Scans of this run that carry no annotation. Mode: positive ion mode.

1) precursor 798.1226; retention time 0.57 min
mz 160.0765 intens 1000
mz 177.1029 intens 903
mz 178.1058 intens 124
mz 161.0793 intens 98
mz 622.0267 intens 50
mz 159.0917 intens 31
mz 132.0832 intens 30
mz 132.0446 intens 28

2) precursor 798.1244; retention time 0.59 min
mz 177.1032 intens 1000
mz 160.0762 intens 846
mz 159.0922 intens 174
mz 161.0785 intens 116
mz 178.1058 intens 115
mz 148.0778 intens 33
mz 622.0350 intens 30
mz 132.0800 intens 23
mz 142.0653 intens 22

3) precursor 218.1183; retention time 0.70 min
mz 122.0581 intens 1000
mz 137.0603 intens 808
mz 156.0344 intens 402
mz 146.0648 intens 351
mz 174.0432 intens 279
mz 138.0227 intens 248
mz 128.0552 intens 242
mz 192.0542 intens 158
mz 119.0503 intens 90
mz 172.0055 intens 87
mz 100.0770 intens 73
mz 132.0440 intens 62
mz 82.0658 intens 62
mz 84.9601 intens 41
mz 140.0684 intens 41
mz 178.0923 intens 36
mz 139.0275 intens 30
mz 130.0686 intens 27

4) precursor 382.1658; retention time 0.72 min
mz 202.0388 intens 1000
mz 184.0290 intens 936
mz 220.0493 intens 381
mz 283.0972 intens 178
mz 174.0445 intens 131
mz 156.0335 intens 119
mz 138.0227 intens 86
mz 84.9600 intens 81
mz 203.0430 intens 71
mz 192.0542 intens 45
mz 301.1063 intens 41
mz 185.0293 intens 37
mz 221.0541 intens 30
mz 284.0971 intens 29
mz 255.1009 intens 22
mz 140.0672 intens 21

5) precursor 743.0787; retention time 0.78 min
mz 644.0120 intens 1000
mz 122.0580 intens 138
mz 645.0060 intens 131
mz 705.9755 intens 51

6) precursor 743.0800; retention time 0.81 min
mz 644.0099 intens 1000
mz 645.0098 intens 175
mz 122.0581 intens 139
mz 705.9832 intens 74
mz 646.0115 intens 55

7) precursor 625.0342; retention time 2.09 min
mz 622.0289 intens 1000
mz 623.0315 intens 185
mz 540.0068 intens 125
mz 477.9901 intens 45
mz 558.0169 intens 44
mz 393.9725 intens 27
mz 475.9955 intens 27
mz 455.9893 intens 21

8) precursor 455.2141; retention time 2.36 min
mz 223.0715 intens 1000
mz 195.0775 intens 803
mz 224.0745 intens 206
mz 116.0718 intens 148
mz 322.1444 intens 105
mz 294.1468 intens 86
mz 276.1268 intens 51
mz 196.0800 intens 48
mz 122.0626 intens 46
mz 133.0762 intens 44
mz 232.1419 intens 42

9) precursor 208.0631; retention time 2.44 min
mz 162.0553 intens 1000
mz 144.0456 intens 300
mz 134.0615 intens 125
mz 116.0498 intens 114
mz 148.0407 intens 81
mz 107.0496 intens 36

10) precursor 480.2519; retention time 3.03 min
mz 173.1285 intens 1000
mz 201.1244 intens 199
mz 86.0974 intens 174
mz 212.1037 intens 118
mz 340.1629 intens 111
mz 157.0969 intens 106
mz 174.1310 intens 104
mz 316.1621 intens 94
mz 333.1945 intens 92
mz 159.0931 intens 71
mz 185.0935 intens 66
mz 299.1380 intens 58
mz 129.1045 intens 55
mz 427.1961 intens 53
mz 281.1234 intens 52
mz 288.1711 intens 51
mz 270.1263 intens 47
mz 243.1060 intens 47

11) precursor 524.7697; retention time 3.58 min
mz 187.1079 intens 1000
mz 205.1009 intens 224
mz 157.0976 intens 213
mz 215.1388 intens 119
mz 188.1105 intens 109
mz 303.1301 intens 97
mz 101.0736 intens 94
mz 233.0979 intens 86
mz 175.0709 intens 74
mz 216.0984 intens 73
mz 86.0996 intens 56
mz 320.1241 intens 50
mz 285.1227 intens 48
mz 302.1133 intens 48
mz 104.0523 intens 41
mz 70.0653 intens 40
mz 300.1894 intens 40
mz 298.1775 intens 38

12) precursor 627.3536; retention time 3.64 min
mz 624.0342 intens 1000
mz 235.1192 intens 789
mz 533.3145 intens 294
mz 585.3698 intens 286
mz 207.1242 intens 213
mz 166.0614 intens 203
mz 625.0329 intens 199
mz 423.1972 intens 192
mz 484.7930 intens 171
mz 175.1197 intens 165
mz 533.8121 intens 163
mz 209.1413 intens 156
mz 586.3672 intens 140
mz 375.2395 intens 130
mz 110.0723 intens 127
mz 70.0661 intens 119
mz 237.1362 intens 119
mz 334.1848 intens 111

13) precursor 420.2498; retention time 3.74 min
mz 180.1024 intens 1000
mz 124.0755 intens 154
mz 303.1705 intens 138
mz 181.1040 intens 113
mz 120.0795 intens 59
mz 138.0915 intens 53
mz 304.1727 intens 52
mz 86.0971 intens 29
mz 285.1229 intens 25
mz 159.0931 intens 23
mz 293.1489 intens 22
mz 225.1062 intens 22
mz 239.1167 intens 21

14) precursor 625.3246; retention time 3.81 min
mz 622.0292 intens 1000
mz 623.0322 intens 282
mz 540.0073 intens 134
mz 477.9902 intens 48
mz 558.0161 intens 35
mz 475.9920 intens 29
mz 541.0079 intens 27
mz 393.9727 intens 23
mz 455.9897 intens 21

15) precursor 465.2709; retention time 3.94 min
mz 344.1729 intens 1000
mz 285.1605 intens 193
mz 343.1668 intens 185
mz 345.1755 intens 151
mz 465.2708 intens 150
mz 241.1311 intens 118
mz 170.0930 intens 64
mz 224.1025 intens 35
mz 197.1407 intens 33
mz 283.1441 intens 25
mz 225.1397 intens 24
mz 180.1115 intens 23
mz 271.1435 intens 23
mz 242.1337 intens 22

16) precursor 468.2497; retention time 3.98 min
mz 344.1730 intens 1000
mz 345.1768 intens 243
mz 285.1610 intens 183
mz 343.1656 intens 177
mz 468.2480 intens 87
mz 346.1808 intens 33
mz 286.1654 intens 31
mz 271.1422 intens 30

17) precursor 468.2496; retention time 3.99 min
mz 344.1733 intens 1000
mz 285.1611 intens 264
mz 345.1775 intens 219
mz 343.1653 intens 179
mz 468.2515 intens 59
mz 286.1646 intens 50
mz 271.1448 intens 39
mz 346.1814 intens 24
mz 283.1441 intens 21

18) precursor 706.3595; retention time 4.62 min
mz 458.2086 intens 1000
mz 706.3593 intens 585
mz 459.2136 intens 309
mz 582.2841 intens 83
mz 460.2151 intens 61
mz 398.1863 intens 30
mz 583.2846 intens 26
mz 509.2540 intens 24
mz 644.0101 intens 22

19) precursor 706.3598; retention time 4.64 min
mz 458.2089 intens 1000
mz 706.3599 intens 461
mz 459.2118 intens 362
mz 582.2842 intens 72
mz 460.2130 intens 51
mz 343.1673 intens 35
mz 591.3162 intens 29
mz 583.2903 intens 28
mz 644.0057 intens 27
mz 398.1901 intens 22

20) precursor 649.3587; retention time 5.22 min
mz 234.1125 intens 1000
mz 192.1026 intens 221
mz 235.1177 intens 174
mz 236.1278 intens 159
mz 359.1961 intens 133
mz 343.1686 intens 101
mz 337.1051 intens 68
mz 238.1053 intens 65
mz 381.1854 intens 64
mz 216.1062 intens 62
mz 546.3003 intens 47
mz 341.1889 intens 44
mz 271.1395 intens 43

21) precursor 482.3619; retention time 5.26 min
mz 480.3493 intens 1000
mz 482.3634 intens 831
mz 465.2486 intens 42
mz 369.1987 intens 41

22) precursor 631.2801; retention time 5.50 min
mz 347.1293 intens 1000
mz 631.2797 intens 997
mz 365.1406 intens 667
mz 329.1181 intens 573
mz 508.2083 intens 351
mz 506.1946 intens 226
mz 180.1025 intens 211
mz 348.1317 intens 144
mz 366.1443 intens 143
mz 452.1870 intens 142
mz 509.2103 intens 126
mz 453.1945 intens 106
mz 330.1231 intens 102
mz 359.1302 intens 92
mz 341.1254 intens 75
mz 383.1280 intens 72
mz 401.1378 intens 63
mz 303.1698 intens 61

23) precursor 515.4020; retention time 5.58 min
mz 465.2536 intens 1000
mz 447.2440 intens 425
mz 429.2320 intens 344
mz 466.2583 intens 224
mz 449.2606 intens 120
mz 448.2476 intens 111
mz 467.2700 intens 102
mz 413.2430 intens 96
mz 493.2475 intens 65
mz 431.2476 intens 55
mz 430.2360 intens 45
mz 494.2475 intens 37
mz 432.2531 intens 37
mz 515.4007 intens 35
mz 450.2613 intens 28
mz 157.0520 intens 24
mz 483.2587 intens 24
mz 475.2464 intens 22

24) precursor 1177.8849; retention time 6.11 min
mz 357.2799 intens 1000
mz 358.2833 intens 260
mz 375.2902 intens 175
mz 785.5928 intens 131
mz 786.5967 intens 70
mz 339.2692 intens 60
mz 376.2934 intens 48
mz 359.2861 intens 33
mz 767.5831 intens 27
mz 373.2749 intens 21
mz 393.3013 intens 20

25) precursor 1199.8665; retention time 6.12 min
mz 415.2826 intens 1000
mz 413.2668 intens 548
mz 416.2862 intens 253
mz 807.5735 intens 163
mz 414.2701 intens 159
mz 433.2935 intens 133
mz 808.5774 intens 88
mz 417.2892 intens 38
mz 434.2965 intens 32
mz 809.5814 intens 24

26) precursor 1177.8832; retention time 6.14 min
mz 357.2799 intens 1000
mz 358.2828 intens 302
mz 373.2736 intens 196
mz 375.2890 intens 149
mz 355.2645 intens 121
mz 374.2770 intens 69
mz 785.5900 intens 61
mz 359.2845 intens 52
mz 356.2657 intens 50
mz 783.5763 intens 50
mz 784.5841 intens 49
mz 339.2707 intens 48
mz 376.2903 intens 39
mz 337.2554 intens 24
mz 786.5994 intens 24
mz 340.2715 intens 24

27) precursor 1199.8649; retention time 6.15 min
mz 413.2670 intens 1000
mz 414.2695 intens 390
mz 415.2824 intens 340
mz 416.2868 intens 65
mz 807.5656 intens 45
mz 433.2971 intens 44
mz 805.5524 intens 33
mz 808.5815 intens 30
mz 806.5566 intens 28

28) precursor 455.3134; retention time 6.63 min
mz 455.3124 intens 1000
mz 109.1014 intens 48

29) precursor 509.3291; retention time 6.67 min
mz 245.0480 intens 1000
mz 165.0913 intens 725
mz 205.1239 intens 243
mz 285.0778 intens 239
mz 246.0504 intens 120
mz 166.0940 intens 100
mz 471.2765 intens 62
mz 489.2871 intens 55
mz 247.0464 intens 54
mz 164.0836 intens 46
mz 286.0756 intens 42
mz 137.0948 intens 31
mz 83.0869 intens 30
mz 287.0780 intens 29
mz 419.1843 intens 26
mz 397.3159 intens 26
mz 473.2792 intens 26
mz 80.9484 intens 26

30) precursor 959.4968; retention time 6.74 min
mz 959.4971 intens 1000
mz 169.0496 intens 32

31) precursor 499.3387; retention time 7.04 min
mz 451.2739 intens 1000
mz 433.2617 intens 754
mz 499.3400 intens 648
mz 415.2543 intens 522
mz 397.2415 intens 335
mz 452.2747 intens 271
mz 416.2531 intens 143
mz 434.2677 intens 115
mz 497.3521 intens 70
mz 453.2801 intens 58
mz 469.2850 intens 52

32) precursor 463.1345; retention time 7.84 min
mz 299.0618 intens 1000
mz 225.0440 intens 953
mz 223.0648 intens 654
mz 281.0519 intens 494
mz 207.0321 intens 249
mz 226.0447 intens 242
mz 282.0518 intens 213
mz 300.0621 intens 203
mz 285.0104 intens 196
mz 301.0602 intens 178
mz 266.9995 intens 158
mz 356.0677 intens 123
mz 224.0648 intens 110
mz 208.0356 intens 106
mz 227.0404 intens 98
mz 283.0453 intens 96
mz 149.0464 intens 78
mz 355.0663 intens 77

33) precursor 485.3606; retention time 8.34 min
mz 485.3593 intens 1000

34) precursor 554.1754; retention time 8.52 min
mz 551.6325 intens 1000
mz 355.0700 intens 669
mz 223.0641 intens 578
mz 299.0649 intens 410
mz 225.0460 intens 404
mz 550.6315 intens 360
mz 285.0092 intens 355
mz 552.6360 intens 315
mz 281.0521 intens 252
mz 356.0713 intens 192
mz 199.1310 intens 190
mz 224.0662 intens 175
mz 207.0346 intens 157
mz 226.0424 intens 135
mz 73.0474 intens 131
mz 267.0006 intens 105
mz 300.0673 intens 105
mz 311.3000 intens 103

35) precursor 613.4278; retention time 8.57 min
mz 613.4297 intens 1000
mz 283.2643 intens 141
mz 610.5785 intens 54
mz 311.2953 intens 23

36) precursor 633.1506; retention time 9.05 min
mz 633.1495 intens 1000
mz 357.0689 intens 90
mz 287.0086 intens 55
mz 355.0680 intens 48
mz 356.0749 intens 47
mz 373.0993 intens 35
mz 223.0638 intens 33
mz 301.0605 intens 32
mz 224.0669 intens 32
mz 225.0585 intens 32
mz 285.0074 intens 30
mz 286.0118 intens 30
mz 283.0505 intens 30
mz 358.0703 intens 30
mz 299.0626 intens 27
mz 361.0246 intens 24
mz 281.0499 intens 22
mz 300.0618 intens 20

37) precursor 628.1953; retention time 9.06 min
mz 355.0703 intens 1000
mz 223.0644 intens 514
mz 356.0708 intens 381
mz 299.0634 intens 380
mz 285.0079 intens 308
mz 357.0678 intens 230
mz 371.1016 intens 219
mz 281.0518 intens 201
mz 266.9993 intens 197
mz 225.0427 intens 186
mz 359.0290 intens 174
mz 224.0656 intens 167
mz 341.0187 intens 145
mz 149.0454 intens 108
mz 429.0903 intens 108
mz 301.0609 intens 95
mz 300.0640 intens 90
mz 286.0106 intens 88

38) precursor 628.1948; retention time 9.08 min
mz 355.0712 intens 1000
mz 223.0636 intens 529
mz 299.0630 intens 517
mz 356.0707 intens 386
mz 285.0105 intens 375
mz 225.0436 intens 288
mz 371.1016 intens 263
mz 357.0688 intens 231
mz 300.0650 intens 210
mz 266.9984 intens 199
mz 281.0540 intens 185
mz 359.0276 intens 183
mz 207.0334 intens 141
mz 372.0985 intens 120
mz 341.0173 intens 114
mz 286.0123 intens 111
mz 224.0675 intens 106
mz 429.0895 intens 96

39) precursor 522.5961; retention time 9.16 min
mz 522.5977 intens 1000

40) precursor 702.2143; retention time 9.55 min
mz 355.0704 intens 1000
mz 223.0644 intens 438
mz 299.0621 intens 368
mz 359.0284 intens 317
mz 356.0709 intens 292
mz 285.0106 intens 267
mz 371.1012 intens 239
mz 429.0874 intens 239
mz 341.0189 intens 221
mz 357.0664 intens 209
mz 430.0889 intens 143
mz 281.0510 intens 142
mz 360.0285 intens 137
mz 267.0000 intens 129
mz 224.0655 intens 116
mz 225.0446 intens 112
mz 297.0821 intens 99
mz 372.1020 intens 96

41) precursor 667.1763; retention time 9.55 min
mz 359.0291 intens 1000
mz 311.2949 intens 779
mz 341.0191 intens 590
mz 149.0460 intens 432
mz 239.0966 intens 387
mz 355.0711 intens 372
mz 360.0289 intens 359
mz 285.0128 intens 345
mz 429.0892 intens 335
mz 312.2998 intens 330
mz 225.0438 intens 277
mz 221.0842 intens 240
mz 361.0227 intens 214
mz 342.0146 intens 211
mz 309.2832 intens 167
mz 343.0095 intens 159
mz 299.0623 intens 151
mz 281.0530 intens 139

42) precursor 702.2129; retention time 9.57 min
mz 355.0718 intens 1000
mz 299.0596 intens 520
mz 223.0654 intens 432
mz 285.0094 intens 356
mz 356.0705 intens 332
mz 371.1020 intens 316
mz 429.0884 intens 276
mz 266.9995 intens 265
mz 359.0286 intens 250
mz 225.0437 intens 219
mz 341.0188 intens 190
mz 357.0687 intens 178
mz 281.0525 intens 167
mz 360.0308 intens 162
mz 300.0683 intens 159
mz 430.0899 intens 152
mz 286.0126 intens 116
mz 149.0453 intens 100

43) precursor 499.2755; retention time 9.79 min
mz 499.2751 intens 1000
mz 497.3770 intens 58

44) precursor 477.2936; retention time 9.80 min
mz 253.0419 intens 1000
mz 309.1051 intens 647
mz 365.1642 intens 359
mz 147.1184 intens 190
mz 310.1075 intens 182
mz 366.1703 intens 180
mz 271.0515 intens 107
mz 254.0477 intens 98
mz 363.1732 intens 72
mz 461.2621 intens 71
mz 307.1073 intens 62
mz 327.1139 intens 62
mz 184.8910 intens 55

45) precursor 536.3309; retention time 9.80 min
mz 365.1670 intens 1000
mz 282.2800 intens 971
mz 309.1062 intens 915
mz 253.0422 intens 591
mz 499.2757 intens 589
mz 421.2340 intens 192
mz 299.3104 intens 181
mz 310.1076 intens 172
mz 283.2837 intens 164
mz 366.1718 intens 162
mz 281.2970 intens 125
mz 254.0444 intens 89
mz 383.1799 intens 84
mz 271.0495 intens 72
mz 318.7926 intens 71
mz 336.8018 intens 62
mz 327.1164 intens 52
mz 426.7972 intens 50

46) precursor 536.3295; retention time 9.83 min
mz 282.2798 intens 1000
mz 365.1679 intens 287
mz 309.1064 intens 275
mz 299.3068 intens 232
mz 281.2969 intens 210
mz 253.0434 intens 162
mz 283.2839 intens 136
mz 336.8049 intens 109
mz 499.2782 intens 107
mz 310.1107 intens 77
mz 426.7977 intens 59
mz 363.7908 intens 55
mz 366.1686 intens 53
mz 381.8005 intens 50
mz 147.1160 intens 49
mz 223.0679 intens 44
mz 421.2257 intens 40
mz 300.3070 intens 38

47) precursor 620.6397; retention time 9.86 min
mz 540.0060 intens 1000
mz 477.9899 intens 336
mz 558.0177 intens 299
mz 393.9705 intens 176
mz 475.9918 intens 172
mz 455.9893 intens 170
mz 413.9785 intens 123
mz 541.0105 intens 104
mz 415.9749 intens 88
mz 331.9565 intens 77
mz 351.9618 intens 73
mz 457.9833 intens 58
mz 395.9683 intens 47
mz 478.9894 intens 44
mz 329.9596 intens 43
mz 125.9921 intens 43
mz 269.9382 intens 40
mz 559.0207 intens 37

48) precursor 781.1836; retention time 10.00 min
mz 781.1861 intens 1000
mz 357.0693 intens 138
mz 355.0723 intens 78
mz 356.0731 intens 76
mz 361.0288 intens 53
mz 431.0826 intens 42
mz 299.0641 intens 42
mz 358.0701 intens 39
mz 223.0629 intens 37
mz 373.1055 intens 35
mz 360.0302 intens 34
mz 359.0320 intens 34
mz 281.0512 intens 31
mz 301.0591 intens 31
mz 371.0988 intens 30
mz 300.0643 intens 28
mz 285.0125 intens 25
mz 430.0849 intens 24

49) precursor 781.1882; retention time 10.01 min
mz 781.1878 intens 1000
mz 355.0707 intens 124
mz 357.0676 intens 122
mz 356.0708 intens 104
mz 299.0637 intens 70
mz 223.0664 intens 61
mz 358.0649 intens 46
mz 371.1001 intens 42
mz 431.0881 intens 40
mz 373.0990 intens 37
mz 285.0106 intens 36
mz 359.0300 intens 36
mz 430.0937 intens 32
mz 361.0248 intens 31
mz 301.0616 intens 30
mz 281.0520 intens 28
mz 343.0177 intens 26
mz 360.0290 intens 25

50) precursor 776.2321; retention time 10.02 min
mz 355.0708 intens 1000
mz 299.0623 intens 370
mz 371.1015 intens 366
mz 356.0717 intens 309
mz 223.0636 intens 297
mz 359.0283 intens 288
mz 429.0900 intens 274
mz 357.0679 intens 240
mz 281.0521 intens 209
mz 285.0105 intens 185
mz 341.0173 intens 160
mz 360.0295 intens 121
mz 225.0431 intens 119
mz 300.0625 intens 113
mz 430.0858 intens 87
mz 372.1025 intens 84
mz 373.0941 intens 74
mz 445.1198 intens 73

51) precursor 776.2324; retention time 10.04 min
mz 355.0708 intens 1000
mz 299.0623 intens 451
mz 359.0295 intens 358
mz 223.0655 intens 328
mz 356.0728 intens 325
mz 281.0477 intens 248
mz 429.0876 intens 240
mz 357.0686 intens 236
mz 371.1014 intens 225
mz 285.0090 intens 195
mz 300.0607 intens 154
mz 224.0676 intens 151
mz 341.0197 intens 147
mz 360.0297 intens 135
mz 301.0613 intens 133
mz 361.0309 intens 126
mz 430.0875 intens 118
mz 342.0194 intens 100

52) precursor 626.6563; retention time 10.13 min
mz 623.0317 intens 1000
mz 624.0363 intens 821
mz 541.0098 intens 153
mz 625.0364 intens 141
mz 475.9922 intens 89
mz 415.9772 intens 81
mz 190.9007 intens 70
mz 540.0087 intens 68
mz 456.9923 intens 57
mz 394.9727 intens 56
mz 478.9919 intens 53
mz 476.9862 intens 51
mz 542.0181 intens 48
mz 287.9521 intens 44
mz 331.9520 intens 44
mz 559.0176 intens 42
mz 622.0302 intens 38
mz 351.9623 intens 36

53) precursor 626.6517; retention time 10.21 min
mz 623.0329 intens 1000
mz 624.0343 intens 951
mz 541.0179 intens 193
mz 540.0106 intens 81
mz 190.9013 intens 76
mz 625.0317 intens 72
mz 559.0229 intens 63
mz 414.9844 intens 60
mz 415.9727 intens 56
mz 478.9972 intens 51
mz 394.9688 intens 41
mz 331.9548 intens 39
mz 332.9569 intens 39
mz 477.9928 intens 39
mz 542.0039 intens 38
mz 355.0693 intens 38
mz 311.2996 intens 36
mz 456.9907 intens 36

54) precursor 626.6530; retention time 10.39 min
mz 623.0317 intens 1000
mz 624.0330 intens 744
mz 541.0096 intens 144
mz 190.9029 intens 117
mz 625.0308 intens 96
mz 478.9881 intens 77
mz 355.0713 intens 63
mz 622.0231 intens 59
mz 542.0132 intens 58
mz 624.5235 intens 55
mz 394.9741 intens 54
mz 559.0334 intens 48
mz 540.0063 intens 41
mz 395.9666 intens 40
mz 560.0181 intens 40
mz 332.9514 intens 38
mz 479.9880 intens 36
mz 415.9738 intens 36

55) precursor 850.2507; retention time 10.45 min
mz 355.0700 intens 1000
mz 371.1023 intens 387
mz 356.0714 intens 303
mz 299.0619 intens 263
mz 359.0293 intens 261
mz 429.0888 intens 241
mz 223.0649 intens 218
mz 357.0687 intens 213
mz 341.0200 intens 173
mz 285.0096 intens 169
mz 372.1023 intens 153
mz 430.0898 intens 137
mz 445.1207 intens 130
mz 281.0507 intens 119
mz 360.0283 intens 110
mz 297.0828 intens 108
mz 225.0439 intens 101
mz 266.9984 intens 81

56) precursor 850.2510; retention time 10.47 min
mz 355.0706 intens 1000
mz 371.1011 intens 317
mz 356.0707 intens 306
mz 299.0621 intens 281
mz 359.0299 intens 260
mz 223.0645 intens 239
mz 357.0691 intens 205
mz 429.0891 intens 200
mz 285.0097 intens 155
mz 341.0192 intens 130
mz 281.0529 intens 117
mz 372.1048 intens 113
mz 445.1197 intens 101
mz 430.0893 intens 93
mz 373.0951 intens 93
mz 297.0830 intens 78
mz 300.0631 intens 74
mz 360.0296 intens 73

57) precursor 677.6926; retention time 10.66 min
mz 677.6910 intens 1000
mz 166.1241 intens 380
mz 242.2867 intens 352
mz 184.1344 intens 331
mz 270.3181 intens 286
mz 408.3827 intens 175
mz 436.4163 intens 163
mz 271.3229 intens 157
mz 407.4022 intens 144
mz 138.1286 intens 119
mz 435.4348 intens 119
mz 243.2875 intens 86
mz 409.3910 intens 68
mz 240.2702 intens 61
mz 93.0712 intens 58
mz 437.4194 intens 57
mz 268.3047 intens 48

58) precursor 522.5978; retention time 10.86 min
mz 522.5992 intens 1000
mz 190.9018 intens 101

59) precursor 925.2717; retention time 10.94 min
mz 355.0703 intens 1000
mz 371.1010 intens 418
mz 356.0703 intens 342
mz 359.0300 intens 308
mz 429.0909 intens 288
mz 299.0615 intens 276
mz 223.0636 intens 206
mz 357.0692 intens 189
mz 372.1019 intens 155
mz 445.1212 intens 147
mz 285.0102 intens 139
mz 430.0894 intens 127
mz 373.0986 intens 126
mz 281.0517 intens 125
mz 922.0082 intens 115
mz 341.0181 intens 115
mz 297.0830 intens 83
mz 360.0287 intens 78

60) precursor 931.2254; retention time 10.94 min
mz 929.2265 intens 1000
mz 931.2197 intens 739
mz 356.0705 intens 306
mz 357.0696 intens 297
mz 355.0730 intens 270
mz 431.0893 intens 201
mz 358.0682 intens 165
mz 430.0911 intens 143
mz 299.0656 intens 124
mz 447.1194 intens 120
mz 361.0241 intens 117
mz 149.0465 intens 108
mz 285.0074 intens 103
mz 225.0572 intens 95
mz 432.0833 intens 93
mz 359.0301 intens 92
mz 372.1067 intens 88
mz 363.0265 intens 87

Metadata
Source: Acinonyx jubatus
Instrument: maXis
Material: feces
Method: C18 UHPLC, maXis Q-TOF, positive mode
Treatment: diet transition phase 2
Extract: 50% methanol
Study: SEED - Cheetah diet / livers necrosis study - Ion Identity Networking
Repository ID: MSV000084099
